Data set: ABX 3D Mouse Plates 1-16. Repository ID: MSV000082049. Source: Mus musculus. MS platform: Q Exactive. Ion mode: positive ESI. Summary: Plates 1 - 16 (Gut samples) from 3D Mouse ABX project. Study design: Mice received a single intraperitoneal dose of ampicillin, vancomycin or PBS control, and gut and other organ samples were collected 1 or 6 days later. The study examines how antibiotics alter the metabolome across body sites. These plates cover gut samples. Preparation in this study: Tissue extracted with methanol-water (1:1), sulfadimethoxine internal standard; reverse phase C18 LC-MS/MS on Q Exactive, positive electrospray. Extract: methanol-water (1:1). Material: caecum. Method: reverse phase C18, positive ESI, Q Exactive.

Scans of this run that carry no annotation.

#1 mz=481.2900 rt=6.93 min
55.8973(2)
86.0967(3)
104.1070(5)
109.1011(3)
128.0162(3)
187.0364(28)
317.2457(100)
318.2477(5)
341.3056(21)
433.3408(3)
481.2903(33)

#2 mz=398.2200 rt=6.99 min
131.0009(10)
143.0009(9)
170.9944(12)
171.0316(21)
173.0115(11)
174.9903(39)
175.0049(11)
181.0527(11)
185.0117(51)
187.0072(8)
189.0062(100)
191.0007(11)
199.0264(23)
203.0214(47)
213.0422(11)
215.0579(52)
217.0542(35)
271.0843(65)
273.0804(29)
289.0948(11)
291.0943(8)
299.1184(38)
338.1862(30)
339.1846(38)
339.2213(10)
356.1955(30)
373.1888(28)
375.1839(34)

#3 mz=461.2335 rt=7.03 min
95.0856(4)
109.9080(4)
136.9310(5)
154.9416(30)
172.9526(80)
190.9625(32)
191.2031(4)
192.9584(8)
210.9682(9)
211.9733(4)
314.9165(4)
389.0726(5)
434.2104(6)
443.2264(20)
461.2331(100)

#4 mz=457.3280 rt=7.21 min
53.0055(3)
59.9484(3)
135.1179(6)
165.0533(4)
165.0912(16)
192.8034(4)
220.7892(4)
321.2761(30)
322.2820(6)
457.3282(100)

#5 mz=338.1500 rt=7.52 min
132.9957(14)
142.9802(14)
156.9967(11)
159.0115(18)
168.9962(7)
171.0112(25)
172.9904(16)
176.9853(49)
179.0167(7)
181.0324(15)
185.0270(13)
187.0065(22)
191.0012(100)
192.0044(8)
201.0218(8)
203.0011(14)
205.0171(19)
213.0223(21)
225.0226(7)
227.0378(27)
231.0315(29)
267.0689(57)
268.0722(7)
269.0853(83)
270.0869(25)
271.0826(13)
281.0848(7)
338.1511(27)

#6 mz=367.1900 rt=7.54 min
116.9723(48)
116.9848(23)
131.0003(23)
138.0551(7)
140.0004(6)
143.0004(13)
145.0159(21)
157.0160(8)
158.9949(28)
159.0311(6)
167.0369(7)
170.9955(13)
173.0109(50)
174.9906(67)
177.0058(35)
181.0522(14)
185.0114(8)
187.0266(15)
189.0059(67)
191.0211(17)
195.0683(6)
199.0273(8)
203.0214(22)
285.1362(13)
303.1464(100)
304.1505(5)
321.1573(73)
339.1685(17)

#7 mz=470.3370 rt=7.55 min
172.0496(1)
213.0891(4)
321.2766(49)
322.2803(4)
470.3374(100)

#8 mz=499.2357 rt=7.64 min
61.0722(4)
145.0161(22)
181.0532(5)
189.0066(11)
201.0980(6)
227.0578(100)
330.1123(43)
331.1205(63)
341.2904(5)
451.4445(6)
499.2363(86)

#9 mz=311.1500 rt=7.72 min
116.9851(5)
131.0004(34)
140.9840(4)
143.0006(25)
145.0159(12)
153.0209(10)
155.0004(4)
156.9797(4)
157.0167(14)
161.0117(3)
167.0368(19)
169.0162(6)
170.9957(16)
171.0320(11)
174.9903(53)
181.0527(16)
183.0320(5)
185.0107(46)
189.0058(100)
195.0685(6)
199.0263(26)
203.0216(39)
207.0683(5)
209.0841(13)
213.0434(6)
217.0365(5)
293.2271(4)
309.1370(6)

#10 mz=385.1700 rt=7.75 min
131.0004(13)
140.9847(22)
143.0002(17)
155.0003(23)
157.0160(15)
167.0001(16)
169.0161(21)
170.9952(23)
174.9902(41)
177.0207(12)
181.0160(13)
183.0317(12)
185.0108(20)
186.9904(15)
189.0059(100)
191.0367(11)
197.0106(10)
201.0058(12)
203.0210(18)
205.0150(16)
207.0314(12)
209.0109(21)
211.0264(24)
215.0200(18)
223.0265(19)
237.0419(13)
249.0419(10)
385.1677(82)

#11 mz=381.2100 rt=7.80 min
116.9719(33)
116.9848(10)
131.0006(13)
145.0161(13)
157.0162(10)
158.9953(19)
159.0319(10)
170.9952(14)
173.0109(41)
174.9902(59)
177.0061(37)
185.0115(18)
187.0268(12)
189.0058(69)
191.0216(12)
195.0679(18)
199.0266(16)
203.0214(28)
213.0419(6)
217.0374(5)
227.0580(10)
259.0837(6)
279.1117(11)
283.1209(6)
299.1512(26)
317.1623(100)
335.1734(51)
353.1835(18)

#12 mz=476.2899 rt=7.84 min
95.9961(2)
105.9558(2)
122.0343(4)
151.9261(2)
186.0648(3)
290.7173(3)
313.2136(59)
313.2478(3)
314.2197(2)
403.4823(2)
476.2914(100)

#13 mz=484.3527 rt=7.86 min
67.9266(1)
82.9242(1)
321.2769(55)
322.2774(2)
484.3529(100)

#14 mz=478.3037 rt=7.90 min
53.9740(1)
62.9820(9)
86.0966(17)
101.8649(2)
124.9377(7)
124.9998(4)
156.9635(4)
163.0151(4)
182.2004(2)
192.1119(3)
315.1936(3)
315.2297(49)
447.2259(16)
478.3051(100)

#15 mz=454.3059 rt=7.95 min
62.9823(2)
74.1055(1)
156.9645(1)
158.0342(11)
317.2457(1)
319.2610(16)
320.2636(1)
377.0698(1)
421.2094(1)
422.2126(1)
454.3057(100)

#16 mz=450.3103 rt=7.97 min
50.3181(5)
57.2846(4)
61.6016(5)
62.5679(5)
87.4458(5)
110.3784(6)
115.4324(5)
119.9447(7)
301.2509(22)
450.3122(100)

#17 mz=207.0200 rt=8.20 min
115.9643(100)
116.9725(5)
133.9748(39)
156.9910(4)
165.9913(6)
184.0018(12)

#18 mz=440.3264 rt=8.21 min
95.0859(1)
158.0342(17)
160.0492(3)
199.0735(1)
243.7680(1)
305.2815(8)
336.3102(1)
440.3267(100)

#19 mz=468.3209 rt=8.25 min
83.9030(1)
172.0497(8)
173.0570(3)
213.0892(4)
319.2617(19)
320.2642(2)
468.3217(100)

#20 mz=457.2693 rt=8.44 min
69.0339(6)
85.0288(12)
97.0287(12)
115.9645(11)
134.9826(9)
184.0746(7)
191.0084(15)
214.1950(5)
227.0695(6)
353.1682(7)
457.2715(100)

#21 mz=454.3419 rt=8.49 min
171.9024(1)
172.0498(13)
173.0529(1)
213.0893(2)
305.2818(10)
454.3423(100)

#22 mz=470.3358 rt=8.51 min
187.0368(100)
188.0404(15)
451.3138(2)
470.3306(14)

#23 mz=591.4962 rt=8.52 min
57.0705(10)
59.0497(13)
71.0862(12)
85.1017(13)
346.2589(7)
591.4987(100)

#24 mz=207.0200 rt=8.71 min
115.9643(100)
116.9720(6)
133.9749(38)
156.9911(4)
165.1144(3)
165.9912(7)
184.0018(11)

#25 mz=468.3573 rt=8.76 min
63.0257(1)
74.0777(1)
85.0527(1)
138.1711(1)
169.1852(1)
186.0650(13)
305.2818(8)
329.1770(1)
369.1959(1)
431.6574(1)
468.3582(100)

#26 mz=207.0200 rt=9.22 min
115.9643(100)
116.9724(6)
133.9748(39)
148.0871(3)
156.9911(4)
165.1138(5)
165.9911(6)
166.0980(2)
184.0018(11)

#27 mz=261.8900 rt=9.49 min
51.9474(75)
91.9249(93)
240.7281(100)

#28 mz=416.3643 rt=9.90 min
83.0857(3)
150.0679(23)
151.0755(100)
152.0797(3)
177.0914(13)
191.1070(28)
205.1236(4)
274.9116(3)
416.3654(32)

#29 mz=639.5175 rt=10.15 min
79.9037(6)
94.0972(6)
115.0370(11)
121.1279(8)
133.8903(7)
156.8144(7)
287.8919(7)
639.5196(100)

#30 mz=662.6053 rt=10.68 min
162.8781(7)
265.0867(8)
481.0489(8)
662.6091(100)

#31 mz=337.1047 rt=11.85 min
61.0009(5)
68.9914(4)
86.8869(5)
117.9596(9)
172.1927(6)
177.9569(7)
189.0054(8)
204.8902(10)
218.8685(27)
225.0420(7)
270.8351(6)
272.8681(12)
290.8785(12)
308.9016(23)
321.3196(6)
337.1044(100)
